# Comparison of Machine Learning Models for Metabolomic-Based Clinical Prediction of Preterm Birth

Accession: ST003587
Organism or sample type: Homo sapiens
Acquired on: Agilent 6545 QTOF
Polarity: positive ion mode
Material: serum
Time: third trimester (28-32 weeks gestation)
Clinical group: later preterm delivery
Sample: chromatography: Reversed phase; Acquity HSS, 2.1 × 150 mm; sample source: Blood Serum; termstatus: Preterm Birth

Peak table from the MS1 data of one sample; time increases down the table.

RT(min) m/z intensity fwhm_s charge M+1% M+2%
11.72 101.071 4.8e2 118 - - -
11.72 493.275 3.8e2 3 - - -
11.73 584.381 5.0e2 13 - - -
11.74 90.976 3.6e2 13 - - -
11.76 315.228 6.3e2 4 - - -
11.77 297.239 1.1e3 4 - - -
11.77 341.265 7.7e2 4 - - -
11.77 199.169 5.5e2 3 - - -
11.78 111.117 3.9e2 2 - - -
11.78 160.949 2.9e2 4 - - -
11.78 489.320 5.7e2 13 - - -
11.79 332.279 5.1e2 4 - - -
11.79 184.887 3.2e2 4 - - -
11.80 584.883 3.9e2 5 - - -
11.80 126.965 2.9e2 8 - - -
11.81 138.980 3.1e2 7 - - -
11.81 284.909 2.8e2 4 - - -
11.83 359.150 4.3e2 2 - - -
11.83 489.821 2.7e2 3 - - -
11.83 512.502 2.4e2 2 - - -
11.85 105.953 9.9e2 70 - - -
11.87 114.956 3.3e2 10 - - -
11.87 312.258 2.7e2 3 - - -
11.88 92.006 3.6e2 15 - - -
11.89 142.976 2.7e2 3 - - -
11.91 335.151 9.8e2 4 - - -
11.92 562.368 4.4e2 12 - - -
11.93 337.145 3.9e2 4 - - -
11.93 279.231 3.4e2 2 - - -
11.93 467.537 6.2e2 6 - - -
11.94 473.286 4.2e2 3 - - -
11.96 269.208 3.7e2 10 - - -
11.98 312.258 3.5e2 4 - - -
11.99 355.281 1.0e3 8 - - -
11.99 243.940 3.4e2 14 - - -
12.01 492.548 3.8e2 10 - - -
12.02 378.356 4.5e2 5 - - -
12.02 461.271 3.0e2 5 - - -
12.03 326.161 4.6e2 3 - - -
12.03 140.068 6.9e2 4 - - -
12.03 162.906 2.6e2 3 - - -
12.04 460.361 1.3e3 3 - - -
12.04 475.301 3.5e2 2 - - -
12.04 489.353 3.1e2 2 - - -
12.04 459.267 3.9e2 1 - - -
12.05 90.976 4.7e2 14 - - -
12.05 494.565 2.8e2 3 - - -
12.06 485.110 4.5e2 4 - - -
12.06 480.548 3.5e2 5 - - -
12.06 507.291 3.3e2 3 - - -
12.07 531.382 3.6e2 2 - - -
12.09 269.208 3.5e2 18 - - -
12.10 487.358 3.8e2 5 - - -
12.11 124.087 1.2e3 132 - - -
12.13 145.985 4.2e2 22 - - -
12.13 443.333 4.1e2 6 - - -
12.14 399.308 3.0e2 3 - - -
12.16 162.906 3.2e2 8 - - -
12.17 118.123 8.9e2 210 - - -
12.17 78.999 3.5e2 11 - - -
12.19 123.092 1.3e3 233 - - -
12.19 247.166 3.4e2 5 - - -
12.20 373.210 1.1e3 4 - - -
12.20 536.574 3.9e2 13 - - -
12.20 461.271 3.9e2 7 - - -
12.20 518.342 3.0e2 4 - - -
12.21 441.200 4.7e2 4 - - -
12.21 274.273 3.3e2 6 - - -
12.21 453.154 3.5e2 3 - - -
12.22 111.020 6.6e2 143 - - -
12.22 496.571 4.5e2 6 - - -
12.22 460.268 1.3e3 19 - - -
12.22 117.959 2.6e2 2 - - -
12.25 311.149 8.1e2 4 - - -
12.26 294.938 3.0e2 5 - - -
12.26 388.210 2.5e2 2 - - -
12.27 112.018 2.7e2 6 - - -
12.28 184.889 2.3e2 3 - - -
12.30 114.956 7.1e2 15 - - -
12.31 92.005 3.7e2 2 - - -
12.31 117.959 3.7e2 12 - - -
12.31 245.879 3.6e2 8 - - -
12.31 203.971 3.6e2 2 - - -
12.32 521.583 4.2e2 9 - - -
12.32 188.978 3.4e2 9 - - -
12.32 64.016 3.0e2 3 - - -
12.33 141.983 5.0e2 14 - - -
12.33 490.351 4.9e2 4 - - -
12.33 142.991 4.3e2 17 - - -
12.33 185.988 3.2e2 5 - - -
12.34 520.580 1.0e3 11 - - -
12.34 540.533 3.3e2 4 - - -
12.35 431.149 4.0e2 3 - - -
12.35 247.166 3.1e2 4 - - -
12.35 92.006 3.1e2 4 - - -
12.36 429.153 1.2e3 4 - - -
12.36 417.197 5.0e2 3 - - -
12.36 349.210 1.2e3 3 - - -
12.36 508.580 9.8e2 7 - - -
12.36 687.386 3.1e2 2 - - -
12.37 274.273 3.8e2 19 - - -
12.37 162.906 3.1e2 2 - - -
12.37 365.159 7.0e2 4 - - -
12.38 509.583 3.7e2 8 - - -
12.38 203.971 2.7e2 3 - - -
12.40 101.964 5.3e2 17 - - -
12.40 381.203 4.6e2 5 - - -
12.40 139.987 1.2e3 15 - - -
12.40 140.995 1.1e3 16 - - -
12.40 112.018 3.1e2 4 - - -
12.41 576.330 6.8e2 4 - - -
12.41 100.956 1.3e3 17 - - -
12.41 85.941 6.5e2 18 - - -
12.42 286.906 3.4e2 5 - - -
12.42 282.278 3.3e2 2 - - -
12.42 126.967 7.2e2 16 - - -
12.42 245.880 3.6e2 5 - - -
12.42 564.606 3.4e2 6 - - -
12.42 185.988 3.2e2 2 - - -
12.43 145.955 1.3e3 15 - - -
12.43 115.964 7.9e2 19 - - -
12.43 84.946 4.3e2 15 - - -
12.43 654.329 3.6e2 3 - - -
12.44 637.303 6.0e2 3 - - -
12.44 430.913 2.7e2 5 - - -
12.45 569.569 3.4e2 8 - - -
12.45 128.963 2.9e2 4 - - -
12.46 548.393 5.6e2 4 - - -
12.47 525.317 1.0e3 3 1 30 -
12.47 184.888 4.0e2 6 - - -
12.47 568.564 7.6e2 9 - - -
12.48 405.153 1.3e3 6 1 28 47
12.48 393.198 4.8e2 2 - - -
12.48 513.352 3.8e2 2 - - -
12.48 353.265 8.0e2 3 - - -
12.48 535.396 7.3e2 3 - - -
12.48 463.338 5.6e2 5 - - -
12.48 707.375 5.3e2 2 - - -
12.48 559.394 4.0e2 3 - - -
12.48 561.411 3.9e2 5 - - -
12.48 485.321 3.5e2 2 - - -
12.48 438.195 3.3e2 5 - - -
12.48 421.253 3.2e2 2 - - -
12.49 90.976 1.0e3 3 - - -
12.49 281.247 5.2e2 4 - - -
12.49 325.210 4.9e2 3 - - -
12.49 303.153 3.9e2 4 - - -
12.49 557.378 3.7e2 2 - - -
12.49 341.159 8.0e2 6 - - -
12.49 489.354 5.2e2 6 - - -
12.50 509.379 7.0e2 3 - - -
12.52 487.337 4.2e2 6 - - -
12.52 247.167 2.6e2 2 - - -
12.53 381.203 7.0e2 4 - - -
12.53 269.208 3.4e2 5 - - -
12.53 383.200 3.0e2 3 - - -
12.53 524.602 9.0e2 10 - - -
12.54 879.469 2.8e2 3 - - -
12.54 124.964 2.8e2 3 - - -
12.55 142.991 3.5e2 20 - - -
12.56 185.988 2.9e2 2 - - -
12.57 461.272 3.3e2 3 - - -
12.57 116.952 2.8e2 3 - - -
12.57 101.964 6.1e2 10 - - -
12.57 141.983 4.7e2 14 - - -
12.57 117.959 3.0e2 4 - - -
12.57 188.978 2.9e2 4 - - -
12.58 548.611 9.7e2 12 - - -
12.58 243.884 1.2e3 17 - - -
12.58 101.071 3.5e2 4 - - -
12.59 388.211 2.7e2 4 - - -
12.61 535.394 3.8e2 3 - - -
12.62 284.909 8.8e2 23 - - -
12.62 245.879 5.4e2 17 - - -
12.62 84.946 3.7e2 12 - - -
12.64 549.614 4.7e2 11 - - -
12.66 269.208 3.8e2 12 - - -
12.67 537.614 4.5e2 9 - - -
12.68 286.906 3.9e2 10 - - -
12.68 185.989 3.2e2 6 - - -
12.69 536.611 8.9e2 11 - - -
12.71 260.932 2.4e2 3 - - -
12.72 274.272 3.0e2 3 - - -
12.74 461.271 3.7e2 7 - - -
12.74 296.294 4.0e2 3 - - -
12.74 574.408 3.3e2 2 - - -
12.78 408.307 3.5e2 2 - - -
12.79 145.985 3.7e2 5 - - -
12.79 101.071 2.9e2 6 - - -
12.80 286.906 2.8e2 5 - - -
12.80 247.167 2.6e2 3 - - -
12.83 552.634 8.4e2 12 - - -
12.84 502.387 6.2e2 4 - - -
12.86 269.207 3.2e2 3 - - -
12.86 413.323 2.9e2 5 - - -
12.87 513.351 2.4e2 2 - - -
12.88 469.387 5.1e2 3 - - -
12.89 388.210 3.9e2 18 - - -
12.89 247.167 3.0e2 4 - - -
12.89 141.983 2.9e2 3 - - -
